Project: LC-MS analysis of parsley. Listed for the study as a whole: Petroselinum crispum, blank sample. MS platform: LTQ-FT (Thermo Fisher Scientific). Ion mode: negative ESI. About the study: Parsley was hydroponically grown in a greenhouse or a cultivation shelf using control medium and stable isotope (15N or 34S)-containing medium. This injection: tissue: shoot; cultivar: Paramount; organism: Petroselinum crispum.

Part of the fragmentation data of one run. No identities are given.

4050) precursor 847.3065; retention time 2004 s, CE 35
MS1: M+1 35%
340.386	41
377.103	51
380.341	50
386.197	129
423.161	999
424.174	701
505.840	90
521.793	91
537.076	41
597.034	61
644.056	70
672.344	39
725.986	86
733.516	114
742.101	91
761.299	107
804.341	41
828.530	52
830.229	80

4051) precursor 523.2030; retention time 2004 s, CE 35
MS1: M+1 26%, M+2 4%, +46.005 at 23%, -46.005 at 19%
285.171	154
329.244	65
337.129	67
343.310	83
347.189	36
361.333	84
463.238	50
477.172	999
479.185	135
492.927	58
505.159	194

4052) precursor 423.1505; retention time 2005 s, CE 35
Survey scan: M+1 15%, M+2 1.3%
131.086	47
143.035	37
149.080	36
156.917	124
157.980	72
173.103	151
174.054	129
175.038	340
175.973	161
177.062	65
191.044	89
192.044	41
215.022	49
216.008	62
297.234	38
306.293	66
336.143	46
362.153	64
363.164	173
364.112	571
365.226	174
379.172	50
388.183	154
389.244	39
406.183	999
407.185	388

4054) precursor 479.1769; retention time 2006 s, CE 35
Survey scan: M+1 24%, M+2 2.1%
156.965	40
160.921	32
173.018	38
174.939	99
191.110	42
193.076	999
235.129	397
293.162	44
337.086	402
347.166	136
363.181	352
419.154	144
433.086	37
443.253	46
461.246	179

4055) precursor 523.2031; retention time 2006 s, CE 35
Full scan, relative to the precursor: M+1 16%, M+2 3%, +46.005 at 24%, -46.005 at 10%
179.101	50
235.142	50
257.119	43
285.012	113
329.185	51
343.359	63
347.292	50
359.022	48
361.275	64
463.254	52
477.093	999
479.045	126
505.153	149

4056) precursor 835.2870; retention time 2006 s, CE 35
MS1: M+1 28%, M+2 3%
285.006	73
411.290	65
423.203	999
555.435	44
562.401	32
659.167	88
762.219	46
768.257	75
775.598	58
802.663	50
816.307	31

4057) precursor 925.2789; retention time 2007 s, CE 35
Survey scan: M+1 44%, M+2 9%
337.202	211
423.217	999
445.402	114
479.338	490
500.569	68
523.137	76
527.605	130
553.014	197
676.255	99
677.273	196
744.341	137
763.557	183
767.419	61
775.272	303
879.721	76
881.287	384
907.457	158

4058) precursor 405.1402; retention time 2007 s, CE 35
130.954	62
143.053	53
160.920	132
188.923	93
195.158	75
205.144	44
220.979	521
225.133	65
240.986	999
243.245	123
249.261	62
261.031	79
266.811	40
272.989	57
277.161	131
285.290	205
297.039	184
345.253	776
361.162	117
363.211	399
367.442	79
387.333	170

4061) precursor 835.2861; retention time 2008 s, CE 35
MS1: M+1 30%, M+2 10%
285.182	38
403.190	39
423.280	999
475.259	34
491.247	36
568.956	40
591.339	55
609.185	44
673.249	60
685.314	65
724.645	34
730.296	39
787.397	94
791.288	166
794.107	57
799.464	50
805.003	34
811.044	49
817.293	160
820.675	130

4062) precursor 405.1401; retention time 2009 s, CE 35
128.015	131
160.915	547
181.136	169
198.818	96
201.191	72
228.117	140
241.101	750
243.143	169
276.317	242
285.261	173
287.001	64
290.149	73
293.280	86
301.267	183
307.198	67
313.391	59
315.051	83
325.363	57
328.859	135
345.157	999
359.295	294
361.042	307
363.252	429
367.428	108
385.121	317
387.056	158

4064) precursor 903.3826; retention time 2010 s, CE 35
313.830	224
377.183	359
401.013	360
408.112	297
433.317	344
477.240	740
478.145	624
479.305	832
523.072	376
543.205	454
555.150	726
555.786	125
655.167	407
704.993	220
713.110	340
724.937	360
727.689	999
735.256	156
766.220	155
782.062	188
787.326	185
807.218	856
820.312	219
867.460	172
868.547	171
869.320	574
885.059	433

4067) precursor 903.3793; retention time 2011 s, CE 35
421.288	67
423.347	259
478.115	104
479.538	196
480.191	71
483.050	144
525.109	83
526.562	88
537.309	114
655.437	257
686.881	78
727.577	178
728.381	254
741.262	352
757.209	66
767.261	130
856.386	76
859.260	391
873.216	46
881.122	786
884.849	999

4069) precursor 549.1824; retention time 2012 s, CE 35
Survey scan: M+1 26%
179.018	97
341.049	666
463.265	491
502.374	44
502.991	184
505.191	999
531.166	37

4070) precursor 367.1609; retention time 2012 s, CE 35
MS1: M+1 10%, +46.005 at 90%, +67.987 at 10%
161.027	102
235.057	999

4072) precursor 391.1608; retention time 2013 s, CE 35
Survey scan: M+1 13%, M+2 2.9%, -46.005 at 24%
209.914	51
211.160	115
221.835	47
229.271	188
258.914	61
311.142	162
315.099	58
331.296	311
333.285	168
345.113	468
355.187	64
371.151	69
373.143	999

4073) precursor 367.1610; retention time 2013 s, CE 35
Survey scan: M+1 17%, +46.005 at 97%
161.024	83
235.162	999

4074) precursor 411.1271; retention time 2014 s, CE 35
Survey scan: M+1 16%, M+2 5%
137.042	273
142.854	39
145.170	68
161.206	96
163.133	119
187.952	81
191.093	96
205.862	55
215.006	58
217.185	84
231.169	49
233.024	99
249.187	87
251.227	311
259.275	51
265.276	55
269.142	59
279.341	74
280.196	81
293.158	133
323.150	56
327.041	132
328.962	36
367.229	999
369.059	53
378.227	49
379.175	88
395.363	171

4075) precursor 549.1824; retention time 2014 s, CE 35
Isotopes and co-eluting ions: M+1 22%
164.066	41
179.006	109
341.133	779
463.210	500
502.141	37
503.012	191
505.149	999

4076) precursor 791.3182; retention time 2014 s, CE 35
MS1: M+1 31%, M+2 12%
337.242	140
343.168	145
408.380	94
422.710	220
423.313	999
431.105	106
445.359	129
465.213	119
497.308	208
533.241	161
538.839	269
594.296	159
606.110	133
608.609	90
615.440	302
620.989	166
628.875	120
629.496	106
636.239	82
643.245	82
671.375	96
704.798	81
711.053	231
731.168	115
732.006	107
747.229	228
771.906	83
773.023	274

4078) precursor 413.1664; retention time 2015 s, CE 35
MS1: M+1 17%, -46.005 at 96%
136.916	999
142.984	77
144.049	51
164.849	142
188.099	329
232.989	260
238.169	82
249.218	36
250.930	65
272.145	67
278.914	43
281.044	77
292.031	43
293.161	111
323.343	245
326.155	43
335.307	43
347.224	51
349.974	51
352.340	64
353.055	59
363.352	47
367.272	971
368.960	404
376.787	235
383.442	123
394.304	238
395.301	140

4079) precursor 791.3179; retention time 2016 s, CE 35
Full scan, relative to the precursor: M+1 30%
341.057	65
366.207	70
423.178	999
466.094	52
503.297	75
507.891	52
512.200	280
560.403	144
571.475	196
578.889	93
587.171	94
629.517	69
633.555	80
638.287	120
643.234	132
685.199	92
695.249	229
705.134	181
713.206	153
729.260	201
731.380	175
745.220	224
746.423	590
747.561	250
749.910	179
760.603	117
768.207	125
773.266	412

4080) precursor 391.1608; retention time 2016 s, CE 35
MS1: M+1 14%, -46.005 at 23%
143.017	65
177.060	165
177.887	72
179.053	79
181.156	270
210.966	99
224.184	77
227.157	106
228.052	105
239.117	112
251.036	46
253.089	251
259.235	99
271.161	295
300.232	61
314.935	66
316.289	236
331.188	326
333.103	265
343.195	514
345.079	999
348.193	59
361.010	224
363.966	316
373.272	322

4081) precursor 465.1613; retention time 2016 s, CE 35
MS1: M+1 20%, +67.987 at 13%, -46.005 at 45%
177.799	36
216.000	37
249.148	45
285.245	307
289.268	39
300.337	50
303.167	81
314.386	35
330.171	36
333.152	90
348.978	46
361.243	54
389.262	52
391.242	71
394.984	42
403.122	31
419.248	999
421.129	52
429.469	52
437.106	192
446.026	87
447.106	284

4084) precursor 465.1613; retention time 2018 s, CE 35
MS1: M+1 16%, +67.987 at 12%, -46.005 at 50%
186.881	34
189.121	40
285.061	100
303.215	62
343.140	37
419.086	999
421.059	32
421.854	37
447.210	100

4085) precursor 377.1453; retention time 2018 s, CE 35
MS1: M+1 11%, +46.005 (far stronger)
122.978	74
140.968	204
153.052	65
171.110	56
179.142	32
197.122	72
215.089	999
359.229	67

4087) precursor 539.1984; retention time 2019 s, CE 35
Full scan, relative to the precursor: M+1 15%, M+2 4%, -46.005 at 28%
215.023	40
359.039	38
377.244	71
479.133	58
493.150	999
495.298	52
521.166	114

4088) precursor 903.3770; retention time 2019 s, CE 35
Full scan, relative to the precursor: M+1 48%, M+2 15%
378.235	427
479.039	204
480.298	304
482.001	366
573.251	528
596.961	163
654.198	604
654.878	770
680.481	999
681.180	265
766.472	545
784.403	487
788.230	305
808.102	942
820.676	365
860.429	705
885.833	386

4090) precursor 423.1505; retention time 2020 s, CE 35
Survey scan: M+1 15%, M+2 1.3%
130.998	69
149.102	43
156.961	143
173.097	187
175.085	359
191.083	80
193.078	105
215.010	63
235.039	40
305.144	107
317.342	34
361.162	89
363.185	583
377.098	39
387.110	83
405.172	999

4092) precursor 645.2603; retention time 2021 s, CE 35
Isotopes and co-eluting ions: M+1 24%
307.272	94
451.321	96
469.283	873
483.117	36
565.243	62
583.309	54
585.269	71
609.346	35
627.288	999

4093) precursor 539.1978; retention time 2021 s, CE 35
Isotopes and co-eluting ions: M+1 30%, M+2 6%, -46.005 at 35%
215.161	91
359.174	59
363.246	55
377.239	180
423.217	69
449.204	34
479.296	31
493.236	999
495.051	113
521.189	125

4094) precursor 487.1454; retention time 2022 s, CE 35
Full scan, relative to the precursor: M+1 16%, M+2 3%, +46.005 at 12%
163.070	999
469.155	44

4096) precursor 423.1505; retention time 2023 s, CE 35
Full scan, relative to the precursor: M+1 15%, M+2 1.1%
128.996	38
130.935	34
143.131	61
148.881	34
157.056	216
173.002	292
175.026	410
191.097	99
215.109	67
235.060	31
290.921	33
305.331	72
335.155	39
363.236	674
377.328	59
387.251	100
405.150	999

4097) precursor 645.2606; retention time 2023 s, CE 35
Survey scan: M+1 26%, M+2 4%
307.139	86
451.336	103
469.265	758
509.272	36
539.333	31
565.304	39
583.236	41
585.274	93
609.336	99
627.291	999

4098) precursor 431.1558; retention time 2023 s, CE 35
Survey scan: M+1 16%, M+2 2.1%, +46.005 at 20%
131.044	216
137.078	59
142.970	62
148.990	696
160.889	66
179.041	143
191.093	229
220.885	83
233.061	61
251.066	107
293.094	36
299.208	999
374.103	31
385.201	47
413.462	55

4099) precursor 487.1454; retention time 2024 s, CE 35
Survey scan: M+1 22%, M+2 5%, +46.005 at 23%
163.058	999
469.370	31

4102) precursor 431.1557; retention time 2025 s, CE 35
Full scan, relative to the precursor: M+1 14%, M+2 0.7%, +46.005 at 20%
125.048	32
130.965	252
142.969	69
148.955	665
160.981	49
178.921	98
191.055	212
250.880	73
269.044	38
293.001	51
299.070	999
413.367	48

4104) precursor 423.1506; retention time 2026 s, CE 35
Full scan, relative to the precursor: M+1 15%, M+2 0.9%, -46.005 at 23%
128.903	41
131.019	69
148.855	33
157.018	154
161.027	34
172.954	230
175.057	336
176.033	49
191.024	132
193.239	40
215.016	71
291.106	54
305.125	125
306.286	45
335.267	47
361.193	145
363.068	609
364.132	186
368.372	36
380.067	37
387.199	89
388.134	34
405.159	999
406.150	324

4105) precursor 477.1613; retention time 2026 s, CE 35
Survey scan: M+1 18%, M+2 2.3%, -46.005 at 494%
149.103	175
153.135	423
168.991	92
174.881	225
186.907	92
190.991	228
247.220	186
284.906	112
293.299	128
296.879	327
310.342	192
314.312	463
315.120	259
319.151	350
345.053	622
387.406	153
388.309	96
389.280	499
403.306	101
409.486	175
415.176	153
417.142	203
433.359	514
439.086	119
441.401	164
445.093	140
447.387	108
459.244	999

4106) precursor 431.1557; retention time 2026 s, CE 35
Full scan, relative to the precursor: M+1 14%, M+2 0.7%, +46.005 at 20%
125.042	42
131.038	245
142.985	76
148.984	778
150.014	37
160.833	71
179.070	74
191.039	322
220.963	44
233.132	43
250.953	68
293.162	61
299.116	999
300.157	93
413.326	30

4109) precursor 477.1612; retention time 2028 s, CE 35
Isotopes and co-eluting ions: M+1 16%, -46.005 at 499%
149.896	164
152.992	353
163.970	193
179.064	147
191.116	135
206.964	268
233.233	101
234.158	133
251.317	117
277.065	267
292.955	98
312.367	124
315.125	416
325.297	109
326.255	232
345.224	99
354.093	209
358.193	124
367.087	155
385.321	451
415.067	507
431.332	999
433.171	986
434.405	110
441.300	350
457.392	270
458.089	273
459.216	903

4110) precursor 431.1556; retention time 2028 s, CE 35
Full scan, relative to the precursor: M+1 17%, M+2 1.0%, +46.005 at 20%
125.102	41
131.046	246
143.106	66
148.983	721
160.820	76
179.006	87
191.022	348
220.990	42
233.035	45
250.978	87
293.059	55
299.084	999
300.188	82

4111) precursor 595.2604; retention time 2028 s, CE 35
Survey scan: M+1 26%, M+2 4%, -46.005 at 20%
549.224	999
551.192	44

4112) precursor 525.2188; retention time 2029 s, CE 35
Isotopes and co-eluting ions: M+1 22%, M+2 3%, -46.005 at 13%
157.036	47
160.822	45
175.044	45
240.245	33
329.029	38
337.080	65
341.043	49
347.276	160
351.313	332
365.357	116
373.304	43
431.135	45
437.160	38
447.282	58
467.299	146
481.227	788
483.373	44
491.318	69
509.080	999

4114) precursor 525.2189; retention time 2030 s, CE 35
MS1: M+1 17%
157.008	41
173.151	35
175.099	139
275.124	112
335.132	999
348.384	78
349.324	99
353.172	45
407.369	64
445.171	36
464.660	158
465.366	130
478.216	91
479.213	653
485.293	33
489.287	78
506.665	369
507.424	615

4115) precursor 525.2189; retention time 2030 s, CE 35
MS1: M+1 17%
157.029	37
175.071	43
280.066	34
321.076	34
334.895	41
335.798	65
337.178	108
347.188	83
351.318	255
365.186	158
372.885	101
409.246	62
421.252	43
447.361	95
467.288	324
480.343	82
481.239	839
483.330	48
487.296	36
491.304	81
496.477	32
508.485	108
509.231	999

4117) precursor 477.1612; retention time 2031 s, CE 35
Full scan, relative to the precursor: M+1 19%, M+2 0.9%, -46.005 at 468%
154.139	84
179.057	155
244.241	60
244.974	91
260.299	145
281.895	138
293.253	179
307.140	90
329.997	80
332.124	83
341.351	115
345.223	94
346.202	67
350.273	149
357.194	56
358.374	256
359.359	76
377.320	91
381.972	56
387.441	66
389.693	294
391.316	115
394.224	140
419.223	721
432.160	999
434.397	177
459.234	112
460.183	513

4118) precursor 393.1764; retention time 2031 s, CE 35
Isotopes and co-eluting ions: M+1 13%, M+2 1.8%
160.149	118
161.171	154
179.016	195
180.138	92
187.150	79
201.855	105
254.020	198
263.176	144
267.109	87
283.314	110
298.130	83
299.897	320
301.030	999
313.363	188
314.251	222
320.160	127
331.206	574
332.257	296
338.106	75
346.161	738
348.259	835
349.089	467
349.938	484
351.074	124
352.152	106
376.219	194
377.461	79
379.410	88

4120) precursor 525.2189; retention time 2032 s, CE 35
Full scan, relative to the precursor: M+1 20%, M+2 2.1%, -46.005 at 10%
156.886	85
173.028	34
175.054	150
275.066	92
335.157	999
337.134	62
349.323	79
352.942	45
363.378	38
407.132	74
445.539	37
464.095	54
465.259	192
478.495	48
479.282	396
489.316	235
506.424	367
507.271	713

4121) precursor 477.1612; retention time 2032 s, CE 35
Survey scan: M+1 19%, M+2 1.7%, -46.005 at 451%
168.177	177
178.892	170
196.930	151
233.226	159
264.870	108
269.982	156
293.109	167
296.022	126
298.196	236
302.213	220
305.887	108
314.726	109
316.198	205
330.167	124
346.131	278
363.028	159
390.175	120
394.033	136
403.167	201
405.424	136
406.470	100
419.346	972
432.417	999
433.480	128
434.212	134
435.476	109
460.153	599
461.390	170

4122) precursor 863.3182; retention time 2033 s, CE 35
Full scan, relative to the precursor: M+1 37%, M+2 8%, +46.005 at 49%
273.213	288
327.207	406
334.705	184
356.341	562
429.100	193
430.302	212
431.285	503
444.052	227
485.255	323
513.262	281
521.187	213
566.327	109
606.747	351
612.154	208
673.220	130
732.996	130
789.610	205
803.498	569
819.339	204
828.135	159
831.487	410
832.783	999
844.984	356
846.186	257

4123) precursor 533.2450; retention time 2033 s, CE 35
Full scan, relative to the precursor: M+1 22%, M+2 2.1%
488.190	999
516.207	47
